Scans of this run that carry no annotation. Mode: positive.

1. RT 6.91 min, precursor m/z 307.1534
[307.153, 100] [289.144, 51] [261.148, 45] [243.138, 40] [289.180, 39] [201.128, 35] [159.117, 33] [247.133, 31] [187.111, 27] [215.144, 25] [111.044, 25] [145.102, 23] [173.133, 23] [219.138, 22] [229.122, 21] [233.154, 21] [157.101, 21] [119.085, 20] [133.101, 19] [205.122, 19] [173.096, 19] [271.133, 19] [243.174, 18] [121.102, 17] [271.166, 16] [261.185, 16] [175.112, 15] [183.117, 15]

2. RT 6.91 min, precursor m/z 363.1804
[363.181, 100] [299.164, 65] [345.171, 64] [317.175, 48] [271.169, 38] [327.160, 36] [285.148, 31] [257.154, 26] [215.107, 25] [303.159, 25] [281.153, 24] [173.096, 23] [187.112, 22] [239.143, 22] [345.134, 21] [157.102, 21] [271.133, 20] [119.086, 19] [169.102, 19] [317.138, 18] [183.118, 18] [229.123, 17] [213.128, 17] [121.102, 17] [107.086, 17] [243.138, 16] [211.112, 16] [197.133, 16]

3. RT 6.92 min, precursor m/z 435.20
[417.192, 100] [399.177, 85] [371.185, 80] [375.182, 56] [339.160, 52] [311.164, 52] [161.096, 50] [255.138, 50] [357.171, 48] [389.197, 47] [403.138, 46] [283.133, 46] [157.101, 45] [353.176, 45] [325.180, 44] [171.117, 43] [293.154, 42] [105.070, 42] [381.170, 42] [343.191, 41] [109.065, 41] [107.086, 40] [297.149, 39] [119.086, 38] [169.102, 38] [187.113, 38] [133.101, 38] [159.080, 37]

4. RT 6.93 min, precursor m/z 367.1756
[349.165, 100] [289.143, 68] [303.159, 66] [243.138, 62] [331.154, 56] [201.128, 53] [285.148, 47] [271.133, 47] [321.169, 46] [307.155, 42] [171.117, 42] [335.149, 41] [187.111, 41] [229.124, 40] [201.091, 37] [173.096, 36] [215.107, 36] [159.117, 35] [177.092, 34] [203.107, 34] [219.102, 33] [350.168, 33] [257.154, 33] [275.128, 32] [145.101, 32] [175.112, 32] [95.086, 31] [261.148, 31]

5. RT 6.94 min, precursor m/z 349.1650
[349.164, 100] [331.154, 66] [303.159, 51] [285.148, 49] [257.154, 34] [313.143, 34] [243.138, 32] [331.191, 30] [271.133, 26] [229.123, 22] [289.144, 21] [157.102, 21] [159.117, 21] [313.180, 21] [285.184, 20] [183.117, 19] [225.128, 19] [267.138, 19] [171.117, 19] [211.112, 18] [119.086, 17] [239.144, 17] [201.128, 17] [173.097, 17] [303.196, 16] [197.133, 16] [185.132, 16] [187.112, 16]

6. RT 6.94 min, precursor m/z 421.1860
[421.184, 100] [403.173, 20] [357.170, 18] [375.181, 16] [385.159, 15] [325.143, 14] [311.164, 14] [297.148, 13] [389.162, 13] [339.159, 12] [343.155, 11] [283.132, 11] [119.085, 11] [199.112, 11] [255.138, 10] [357.207, 10] [329.174, 10] [201.091, 10] [385.203, 10] [269.154, 10] [361.165, 10] [269.117, 10] [159.117, 10] [133.101, 10] [95.086, 9] [183.117, 9] [171.117, 9] [315.158, 9]

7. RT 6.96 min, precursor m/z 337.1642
[259.133, 100] [319.154, 84] [337.164, 63] [301.144, 43] [273.149, 41] [231.138, 35] [291.159, 35] [213.128, 33] [302.146, 30] [320.157, 28] [245.154, 25] [171.117, 20] [277.144, 20] [255.138, 20] [227.143, 19] [185.133, 18] [217.122, 18] [203.106, 16] [189.091, 16] [145.102, 16] [107.086, 16] [159.117, 15] [199.112, 15] [173.096, 14] [241.123, 13] [133.101, 13] [161.096, 13] [319.190, 13]

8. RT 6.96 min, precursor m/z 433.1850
[433.191, 100] [415.170, 19] [369.169, 14] [387.179, 11] [401.160, 10] [355.154, 9] [415.216, 9] [173.096, 8] [253.123, 8] [309.148, 8] [267.138, 8] [397.164, 8] [369.208, 8] [397.202, 8] [157.102, 7] [341.175, 7] [295.133, 7] [119.086, 7] [351.160, 7] [109.065, 7] [371.186, 7] [177.091, 7] [95.049, 6] [151.076, 6] [281.154, 6] [327.159, 6] [341.139, 6] [135.081, 6]

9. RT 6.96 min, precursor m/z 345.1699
[345.170, 100] [327.159, 23] [299.164, 22] [281.153, 13] [285.149, 10] [271.169, 10] [239.145, 9] [171.117, 8] [157.101, 8] [211.111, 7] [229.123, 7] [267.137, 7] [225.128, 7] [327.122, 7] [253.122, 7] [197.133, 7] [239.107, 7] [183.117, 7] [159.117, 6] [257.153, 6] [119.086, 6] [145.102, 6] [131.086, 6] [199.112, 6] [253.159, 6] [299.127, 6] [211.148, 6] [243.139, 6]

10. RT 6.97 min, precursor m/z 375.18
[375.180, 100] [357.170, 44] [311.164, 25] [297.148, 20] [329.175, 19] [269.154, 19] [339.159, 16] [283.168, 15] [315.160, 14] [211.111, 12] [183.117, 12] [329.138, 12] [171.117, 12] [157.101, 11] [283.133, 11] [357.133, 11] [269.117, 10] [119.086, 10] [241.123, 10] [223.112, 10] [107.086, 10] [237.127, 9] [255.138, 9] [215.107, 9] [241.160, 9] [209.133, 9] [195.117, 9] [143.086, 9]

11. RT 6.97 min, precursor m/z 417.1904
[417.191, 100] [399.182, 24] [353.175, 19] [371.186, 14] [381.170, 13] [357.171, 12] [325.180, 11] [119.086, 11] [133.101, 11] [107.086, 10] [335.165, 10] [385.166, 10] [215.107, 10] [199.112, 10] [279.138, 9] [135.081, 8] [145.101, 8] [293.152, 8] [197.132, 8] [225.127, 8] [265.121, 8] [105.070, 8] [161.096, 8] [339.123, 8] [171.117, 8] [353.213, 8] [159.080, 7] [173.096, 7]

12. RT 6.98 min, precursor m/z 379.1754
[379.175, 100] [361.165, 73] [315.159, 59] [301.143, 41] [343.154, 39] [333.170, 38] [255.138, 33] [269.153, 32] [273.149, 28] [241.123, 27] [185.132, 26] [297.148, 26] [259.133, 25] [287.164, 25] [343.192, 24] [119.086, 24] [157.101, 24] [171.117, 23] [283.133, 23] [347.150, 23] [173.097, 22] [213.128, 22] [319.154, 22] [199.112, 22] [361.203, 21] [203.107, 21] [187.113, 20] [287.128, 19]

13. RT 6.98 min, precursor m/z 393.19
[393.192, 100] [375.181, 83] [357.170, 61] [329.175, 56] [315.158, 41] [311.164, 41] [269.153, 38] [297.148, 38] [347.181, 36] [347.152, 36] [227.107, 34] [283.169, 33] [241.123, 33] [329.138, 32] [361.124, 32] [255.137, 32] [375.143, 31] [245.118, 30] [301.143, 30] [107.086, 29] [315.122, 27] [283.133, 27] [287.160, 27] [157.101, 27] [273.149, 27] [287.132, 27] [135.081, 27] [357.132, 27]

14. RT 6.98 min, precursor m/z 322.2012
[322.202, 100] [304.191, 24] [121.065, 13] [124.076, 6] [220.134, 5] [286.181, 5] [138.091, 3] [304.160, 3] [238.144, 3] [305.139, 2] [305.175, 2] [222.149, 2] [168.102, 2] [192.138, 2] [278.175, 2] [133.101, 2] [286.150, 2] [287.164, 2] [175.113, 1] [147.117, 1] [208.134, 1] [107.085, 1] [121.101, 1] [276.168, 1] [287.128, 1] [109.065, 1] [123.080, 1] [173.133, 1]

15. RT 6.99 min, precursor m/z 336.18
[301.143, 100] [319.154, 92] [255.138, 35] [241.123, 27] [300.160, 23] [336.183, 21] [283.133, 15] [259.133, 14] [318.173, 12] [121.065, 12] [213.127, 12] [273.148, 12] [259.097, 9] [257.154, 8] [199.112, 7] [239.143, 7] [135.080, 6] [290.179, 5] [237.128, 5] [272.170, 5] [109.065, 5] [301.176, 5] [318.139, 4] [195.117, 4] [258.121, 4] [147.081, 4] [272.136, 4] [105.070, 4]

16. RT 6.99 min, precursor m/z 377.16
[377.158, 100] [359.186, 29] [359.148, 25] [341.176, 20] [331.154, 20] [313.180, 19] [313.143, 16] [317.139, 16] [271.133, 15] [285.149, 14] [229.122, 13] [331.190, 13] [271.166, 12] [285.185, 12] [299.164, 12] [211.113, 11] [295.169, 11] [341.138, 11] [267.138, 11] [225.128, 11] [145.102, 11] [183.117, 11] [243.138, 10] [197.133, 10] [157.101, 10] [213.128, 10] [345.133, 10] [257.153, 10]

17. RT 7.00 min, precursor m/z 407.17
[407.169, 100] [389.152, 24] [389.204, 21] [371.188, 19] [343.154, 18] [343.193, 18] [375.142, 16] [329.139, 16] [361.165, 15] [255.139, 15] [241.123, 14] [107.086, 13] [283.134, 12] [347.150, 12] [329.176, 12] [301.180, 12] [297.149, 11] [269.117, 11] [157.101, 11] [121.101, 11] [171.117, 11] [301.144, 11] [371.143, 11] [269.154, 11] [361.203, 11] [325.180, 10] [311.165, 10] [297.185, 10]

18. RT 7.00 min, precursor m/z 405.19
[405.191, 100] [387.182, 38] [341.175, 32] [369.170, 21] [299.164, 20] [171.116, 17] [327.160, 16] [323.163, 16] [345.171, 16] [157.101, 15] [359.186, 15] [313.179, 15] [295.169, 14] [373.127, 14] [121.102, 14] [387.142, 14] [373.166, 13] [133.101, 12] [173.096, 12] [159.117, 12] [211.112, 12] [119.086, 12] [281.154, 11] [183.117, 11] [253.123, 11] [285.149, 11] [225.128, 11] [229.123, 11]

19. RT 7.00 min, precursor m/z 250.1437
[250.144, 100] [190.123, 35] [97.065, 16] [162.092, 8] [162.128, 7] [191.131, 6] [134.097, 6] [172.112, 4] [94.065, 2] [232.133, 2] [148.112, 2] [176.107, 2] [154.086, 1]

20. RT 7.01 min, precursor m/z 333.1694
[287.164, 100] [333.169, 96] [315.159, 52] [269.154, 41] [297.148, 36] [171.117, 30] [301.116, 26] [255.138, 26] [241.159, 25] [227.143, 24] [217.086, 23] [213.127, 22] [157.101, 21] [273.149, 21] [315.123, 19] [185.133, 18] [145.101, 17] [169.102, 17] [199.112, 16] [287.128, 16] [187.111, 16] [213.164, 15] [197.133, 15] [119.085, 15] [143.086, 15] [159.117, 15] [223.148, 14] [241.122, 14]

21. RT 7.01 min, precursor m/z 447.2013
[447.204, 100] [383.185, 21] [365.176, 17] [415.175, 16] [429.190, 14] [429.149, 13] [369.171, 13] [147.080, 13] [133.102, 13] [121.101, 13] [401.197, 12] [411.178, 12] [135.081, 12] [123.081, 12] [171.118, 12] [173.096, 11] [281.155, 11] [211.112, 11] [225.128, 11] [295.168, 11] [109.065, 11] [107.086, 11] [95.086, 11] [199.113, 11] [267.138, 10] [337.181, 10] [383.224, 10] [157.102, 10]

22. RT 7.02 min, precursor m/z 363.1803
[363.180, 100] [345.171, 56] [299.164, 52] [317.175, 44] [327.159, 38] [271.169, 29] [257.153, 27] [285.148, 27] [281.154, 24] [239.144, 23] [229.122, 23] [171.117, 21] [197.133, 21] [243.138, 19] [225.128, 19] [157.101, 18] [345.133, 17] [303.159, 17] [299.128, 17] [257.118, 17] [253.159, 17] [145.101, 16] [119.086, 16] [173.096, 16] [187.112, 16] [271.133, 15] [213.127, 15] [215.108, 15]

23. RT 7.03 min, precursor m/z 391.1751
[149.023, 100] [391.175, 80] [373.162, 17] [327.159, 14] [373.206, 13] [345.170, 12] [327.196, 11] [285.149, 10] [267.138, 10] [281.154, 10] [313.143, 10] [355.153, 9] [211.112, 9] [331.154, 9] [359.149, 8] [167.034, 8] [171.117, 8] [225.129, 8] [271.133, 8] [253.123, 7] [239.144, 7] [295.132, 7] [299.164, 7] [355.193, 7] [183.117, 7] [157.101, 7] [107.086, 6] [309.147, 6]

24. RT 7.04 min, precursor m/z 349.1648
[349.165, 100] [303.159, 60] [331.154, 59] [285.148, 40] [243.138, 32] [331.191, 29] [257.154, 29] [271.133, 24] [171.117, 23] [313.143, 23] [313.179, 23] [285.185, 22] [289.144, 21] [201.127, 21] [215.107, 19] [229.123, 19] [225.128, 18] [183.117, 18] [197.133, 18] [107.086, 17] [211.149, 17] [157.101, 16] [133.101, 16] [187.111, 15] [169.101, 15] [173.096, 15] [159.081, 15] [201.091, 14]

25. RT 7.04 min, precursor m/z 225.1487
[109.101, 100] [225.149, 35] [149.096, 29] [147.117, 20] [207.138, 17] [121.101, 16] [189.128, 15] [165.128, 12] [107.086, 11] [95.086, 9] [161.133, 8] [85.065, 8] [131.086, 7] [127.112, 7] [113.060, 6] [99.044, 6] [81.070, 5] [119.086, 5] [171.117, 5] [93.070, 4] [123.081, 4] [167.107, 4] [105.070, 4] [145.101, 4] [137.096, 3] [139.112, 3] [135.117, 3] [165.091, 3]

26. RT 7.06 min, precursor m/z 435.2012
[435.206, 100] [417.192, 51] [371.185, 41] [399.181, 29] [353.175, 28] [375.185, 25] [357.171, 25] [403.176, 23] [297.149, 20] [145.101, 20] [283.133, 20] [187.112, 19] [311.164, 19] [161.096, 19] [157.102, 18] [107.086, 18] [389.198, 18] [133.101, 18] [339.159, 18] [173.096, 18] [159.117, 17] [269.154, 17] [329.175, 17] [171.117, 17] [123.080, 17] [197.132, 16] [119.085, 16] [241.122, 16]

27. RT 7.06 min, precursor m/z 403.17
[403.174, 100] [385.162, 14] [357.171, 10] [339.160, 10] [311.164, 9] [297.149, 7] [385.208, 7] [107.086, 7] [255.138, 7] [367.192, 6] [371.149, 6] [293.154, 6] [339.196, 6] [343.155, 6] [171.117, 6] [241.123, 5] [341.172, 5] [325.144, 5] [187.112, 5] [279.138, 5] [229.122, 5] [269.154, 5] [183.117, 5] [161.097, 5] [237.128, 5] [81.070, 5] [201.091, 5] [311.201, 5]

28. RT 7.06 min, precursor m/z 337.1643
[337.164, 100] [319.155, 96] [273.149, 76] [259.133, 56] [291.159, 53] [245.154, 49] [301.143, 47] [231.138, 43] [217.123, 41] [171.117, 36] [235.132, 33] [277.144, 32] [255.138, 32] [213.128, 31] [145.102, 31] [157.102, 30] [185.133, 30] [159.117, 29] [227.143, 28] [217.086, 28] [119.086, 27] [189.127, 26] [173.096, 26] [319.191, 26] [231.102, 26] [175.112, 25] [245.118, 25] [107.086, 25]

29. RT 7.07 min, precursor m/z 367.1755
[349.165, 100] [303.159, 99] [289.144, 85] [331.154, 77] [229.123, 75] [271.133, 75] [243.139, 73] [321.170, 65] [285.148, 64] [307.154, 63] [257.154, 59] [261.149, 55] [145.102, 54] [107.086, 53] [159.081, 50] [215.107, 49] [187.112, 49] [133.102, 48] [119.086, 48] [173.097, 47] [317.138, 46] [171.117, 46] [203.107, 45] [159.117, 43] [197.133, 43] [215.144, 42] [177.091, 42] [183.117, 42]

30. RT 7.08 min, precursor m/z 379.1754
[379.175, 100] [361.165, 60] [315.158, 54] [343.154, 42] [301.143, 38] [333.170, 35] [269.154, 31] [255.138, 30] [171.117, 29] [273.148, 29] [319.154, 28] [287.164, 28] [297.148, 26] [241.122, 26] [315.196, 25] [347.149, 24] [175.111, 23] [119.085, 23] [361.206, 22] [329.140, 22] [283.133, 22] [157.101, 22] [213.127, 21] [185.133, 21] [199.111, 21] [243.139, 20] [227.143, 19] [107.086, 19]

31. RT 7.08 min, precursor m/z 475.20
[475.198, 100] [457.230, 11] [457.181, 11] [173.096, 10] [107.085, 10] [157.102, 10] [121.101, 10] [447.345, 9] [95.086, 9] [187.111, 8] [159.080, 8] [119.086, 7] [397.162, 5] [411.178, 5] [177.091, 5] [171.117, 5] [135.081, 5] [203.107, 5] [93.070, 5] [213.128, 5] [109.065, 5] [145.101, 5] [351.195, 5] [139.075, 5] [121.065, 5] [147.080, 5] [83.049, 5] [241.123, 5]

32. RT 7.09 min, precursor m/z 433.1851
[433.189, 100] [415.170, 15] [369.170, 14] [401.158, 10] [171.117, 9] [397.202, 9] [351.196, 9] [387.180, 8] [373.165, 8] [149.096, 8] [309.148, 8] [107.086, 8] [415.216, 8] [145.102, 8] [239.143, 7] [161.097, 7] [371.186, 7] [209.132, 7] [133.101, 7] [119.086, 7] [355.155, 7] [295.133, 7] [95.086, 7] [225.128, 7] [281.153, 7] [143.086, 7] [123.081, 6] [243.138, 6]

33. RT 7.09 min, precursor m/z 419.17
[419.165, 100] [401.201, 17] [383.186, 14] [401.148, 12] [355.189, 11] [337.178, 11] [341.174, 10] [373.205, 9] [373.162, 9] [267.136, 8] [387.140, 8] [355.152, 8] [157.101, 8] [281.152, 7] [145.101, 7] [359.185, 7] [225.126, 7] [173.095, 7] [313.177, 7] [359.146, 7] [95.085, 7] [327.157, 7] [187.111, 7] [121.101, 7] [133.101, 6] [209.132, 6] [109.065, 6] [295.168, 6]

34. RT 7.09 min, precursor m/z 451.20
[451.206, 100] [433.182, 26] [415.174, 23] [373.164, 22] [369.207, 21] [387.179, 21] [123.080, 20] [447.347, 20] [327.159, 20] [267.138, 18] [341.176, 16] [95.085, 16] [149.096, 16] [419.170, 16] [109.065, 16] [133.101, 16] [173.096, 15] [355.153, 15] [105.070, 15] [145.101, 15] [313.143, 15] [121.065, 15] [161.096, 14] [369.168, 14] [119.086, 14] [83.049, 14] [189.091, 14] [107.086, 14]

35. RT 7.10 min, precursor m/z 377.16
[377.158, 100] [359.186, 26] [359.149, 21] [313.179, 20] [271.133, 16] [331.158, 16] [313.143, 16] [331.191, 15] [341.176, 14] [243.138, 13] [271.169, 11] [285.185, 11] [145.101, 11] [211.112, 11] [257.117, 11] [253.123, 11] [257.153, 11] [171.117, 10] [183.117, 10] [299.164, 10] [159.117, 10] [317.138, 10] [229.123, 10] [295.169, 10] [285.149, 10] [197.133, 9] [225.129, 9] [157.102, 9]

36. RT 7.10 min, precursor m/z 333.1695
[333.170, 100] [315.159, 60] [287.164, 44] [269.154, 32] [217.087, 27] [255.138, 23] [315.123, 22] [171.117, 21] [227.107, 21] [297.149, 21] [227.143, 18] [273.149, 18] [157.101, 17] [241.160, 17] [213.127, 17] [159.117, 17] [185.132, 16] [107.086, 16] [259.169, 16] [187.112, 15] [241.122, 15] [287.129, 15] [185.097, 14] [199.111, 14] [145.101, 14] [183.117, 14] [169.101, 13] [119.086, 12]

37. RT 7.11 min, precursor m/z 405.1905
[405.191, 100] [387.180, 37] [341.175, 30] [359.186, 24] [327.159, 18] [299.164, 17] [281.154, 16] [295.169, 15] [209.133, 15] [369.169, 15] [323.165, 14] [361.238, 14] [171.117, 13] [145.101, 13] [159.117, 13] [239.144, 13] [343.190, 13] [267.138, 13] [225.128, 13] [285.149, 12] [133.101, 12] [173.096, 12] [345.172, 12] [269.154, 11] [157.102, 11] [173.133, 11] [253.123, 11] [351.160, 10]

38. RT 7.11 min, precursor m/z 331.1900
[331.191, 100] [313.180, 65] [285.185, 62] [231.138, 57] [229.123, 46] [313.143, 45] [285.149, 42] [271.133, 33] [213.128, 33] [271.168, 30] [109.029, 30] [243.138, 29] [83.049, 28] [201.127, 26] [161.096, 26] [161.133, 25] [267.138, 25] [187.112, 25] [185.133, 24] [197.134, 24] [171.117, 23] [175.113, 22] [203.106, 22] [239.144, 21] [211.112, 21] [157.102, 21] [123.081, 21] [225.128, 20]

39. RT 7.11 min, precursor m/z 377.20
[359.186, 100] [377.198, 98] [359.148, 69] [331.154, 65] [341.175, 64] [313.174, 60] [313.143, 56] [271.133, 52] [331.191, 48] [285.149, 44] [299.128, 43] [317.174, 41] [229.122, 40] [225.129, 39] [119.086, 38] [253.123, 38] [299.164, 37] [157.102, 36] [201.092, 36] [211.113, 36] [295.170, 35] [239.143, 35] [281.116, 34] [345.133, 34] [211.148, 34] [243.138, 34] [107.086, 34] [271.170, 34]

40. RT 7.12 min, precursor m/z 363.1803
[363.180, 100] [345.171, 73] [299.164, 51] [317.175, 41] [327.159, 39] [285.148, 32] [303.159, 30] [271.169, 29] [281.154, 25] [257.154, 23] [243.138, 22] [345.132, 20] [239.144, 20] [157.101, 20] [145.101, 19] [229.122, 19] [253.160, 19] [211.149, 18] [225.128, 18] [215.108, 16] [161.097, 16] [199.112, 16] [303.122, 15] [171.117, 15] [185.133, 15] [159.117, 15] [187.111, 15] [267.138, 15]

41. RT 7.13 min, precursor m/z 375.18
[375.180, 100] [357.170, 39] [311.164, 28] [329.175, 23] [269.152, 15] [297.148, 15] [315.159, 15] [343.154, 14] [283.169, 14] [133.101, 13] [339.160, 12] [329.138, 12] [183.117, 11] [209.133, 11] [109.065, 11] [269.118, 10] [241.123, 10] [223.148, 10] [119.086, 10] [255.138, 10] [251.143, 10] [135.080, 10] [311.200, 9] [195.117, 9] [131.085, 9] [185.096, 9] [357.207, 9] [145.101, 9]

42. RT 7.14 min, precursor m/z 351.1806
[333.169, 100] [351.181, 72] [287.164, 66] [305.174, 63] [315.159, 61] [273.149, 46] [259.169, 45] [269.154, 40] [101.060, 37] [245.153, 34] [245.117, 34] [187.112, 31] [171.117, 30] [159.117, 30] [231.138, 29] [227.143, 29] [203.107, 28] [287.128, 28] [231.102, 27] [291.160, 27] [145.101, 27] [157.102, 26] [199.112, 26] [291.123, 26] [217.123, 26] [241.158, 26] [173.096, 26] [199.148, 25]

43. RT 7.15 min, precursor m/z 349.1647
[349.165, 100] [331.154, 58] [285.148, 47] [303.159, 41] [331.190, 32] [313.142, 30] [285.185, 30] [243.138, 29] [271.133, 28] [303.195, 24] [257.154, 24] [229.122, 23] [145.101, 22] [289.143, 21] [225.128, 21] [107.086, 20] [313.180, 20] [157.101, 19] [197.133, 18] [173.133, 17] [187.112, 16] [215.107, 16] [271.169, 16] [109.065, 15] [133.101, 14] [239.143, 14] [211.112, 14] [121.101, 14]

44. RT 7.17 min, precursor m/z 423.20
[405.195, 100] [359.186, 86] [387.180, 79] [285.148, 60] [299.164, 58] [341.175, 57] [327.160, 56] [121.101, 53] [295.169, 52] [107.086, 51] [345.171, 49] [159.117, 48] [133.101, 47] [345.134, 46] [159.081, 46] [135.081, 44] [109.065, 44] [161.096, 44] [157.102, 43] [373.165, 43] [313.180, 43] [267.138, 43] [211.112, 43] [391.137, 42] [145.101, 41] [173.096, 41] [189.091, 41] [105.070, 41]

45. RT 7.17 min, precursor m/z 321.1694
[321.170, 100] [303.159, 71] [257.154, 51] [275.164, 46] [285.148, 36] [215.143, 29] [261.148, 28] [173.096, 28] [145.101, 26] [243.137, 26] [171.117, 24] [215.107, 24] [159.117, 24] [133.101, 22] [229.123, 22] [187.112, 21] [201.127, 21] [197.133, 21] [119.086, 20] [303.122, 19] [243.102, 19] [157.102, 19] [201.091, 18] [275.129, 18] [161.097, 18] [95.086, 17] [229.159, 17] [189.127, 17]

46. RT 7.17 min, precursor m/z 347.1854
[347.186, 100] [329.175, 73] [301.180, 43] [283.169, 40] [311.164, 30] [329.138, 23] [301.143, 23] [287.164, 23] [269.154, 21] [287.128, 21] [283.133, 21] [171.117, 21] [241.123, 21] [213.127, 19] [161.096, 19] [255.138, 18] [199.112, 18] [183.117, 17] [107.086, 16] [145.102, 16] [197.133, 16] [241.158, 16] [119.086, 16] [95.086, 15] [159.117, 15] [185.133, 15] [227.107, 14] [187.112, 14]

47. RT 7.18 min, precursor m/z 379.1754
[379.174, 100] [361.164, 54] [315.158, 43] [333.170, 37] [301.143, 32] [255.138, 28] [273.148, 27] [343.154, 27] [319.154, 25] [287.164, 23] [171.117, 22] [347.149, 22] [241.122, 21] [283.132, 21] [297.148, 20] [361.202, 20] [213.128, 19] [319.117, 19] [269.154, 18] [227.142, 17] [215.107, 17] [245.117, 17] [173.096, 16] [287.127, 16] [185.133, 16] [259.132, 15] [329.138, 15] [213.091, 15]

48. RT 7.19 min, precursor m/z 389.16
[389.158, 100] [371.187, 17] [343.191, 14] [325.180, 14] [353.177, 9] [371.147, 9] [343.154, 8] [311.165, 8] [297.185, 8] [283.169, 8] [297.147, 8] [283.133, 7] [329.174, 7] [269.153, 7] [159.118, 7] [171.117, 7] [145.101, 6] [345.168, 6] [225.128, 6] [357.134, 6] [329.137, 6] [255.138, 6] [169.102, 6] [183.117, 6] [311.128, 5] [325.143, 5] [173.096, 5] [119.086, 5]

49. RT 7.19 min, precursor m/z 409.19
[409.195, 100] [391.174, 89] [345.170, 70] [331.154, 65] [373.160, 63] [285.148, 53] [313.143, 48] [377.159, 47] [271.132, 46] [107.086, 42] [161.097, 41] [327.159, 41] [299.164, 41] [303.159, 40] [299.127, 40] [243.138, 39] [359.149, 39] [215.107, 39] [229.123, 39] [171.117, 39] [363.180, 38] [349.164, 37] [173.096, 36] [373.201, 36] [211.112, 35] [157.101, 35] [199.112, 35] [123.081, 35]

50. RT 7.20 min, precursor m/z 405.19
[405.191, 100] [387.181, 38] [359.185, 27] [341.175, 24] [369.170, 22] [327.159, 17] [323.164, 17] [267.138, 17] [345.171, 17] [281.153, 14] [299.164, 14] [295.169, 14] [225.128, 13] [119.086, 13] [107.086, 13] [213.128, 13] [239.144, 12] [199.112, 12] [309.148, 12] [373.166, 12] [183.117, 12] [313.143, 11] [197.133, 11] [133.101, 11] [313.179, 11] [95.086, 11] [137.096, 10] [163.075, 10]

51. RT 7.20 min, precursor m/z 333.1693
[333.169, 100] [287.164, 45] [315.159, 37] [269.154, 34] [227.143, 21] [241.159, 20] [273.149, 17] [171.117, 17] [199.112, 17] [315.196, 16] [213.128, 16] [241.123, 16] [255.139, 15] [145.101, 15] [297.149, 15] [185.133, 15] [119.086, 14] [259.134, 14] [245.154, 14] [187.112, 14] [315.122, 13] [159.117, 13] [209.132, 13] [107.086, 13] [157.102, 13] [173.097, 12] [185.096, 12] [199.148, 12]

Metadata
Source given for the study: environmental samples
Acquired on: Q Exactive
Preparation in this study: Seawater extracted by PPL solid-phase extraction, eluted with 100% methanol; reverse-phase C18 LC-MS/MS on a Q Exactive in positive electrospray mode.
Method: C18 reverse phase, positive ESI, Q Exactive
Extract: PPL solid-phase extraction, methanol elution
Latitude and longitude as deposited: 34.85 N, 121.43 W
Material: seawater dissolved organic matter
Project: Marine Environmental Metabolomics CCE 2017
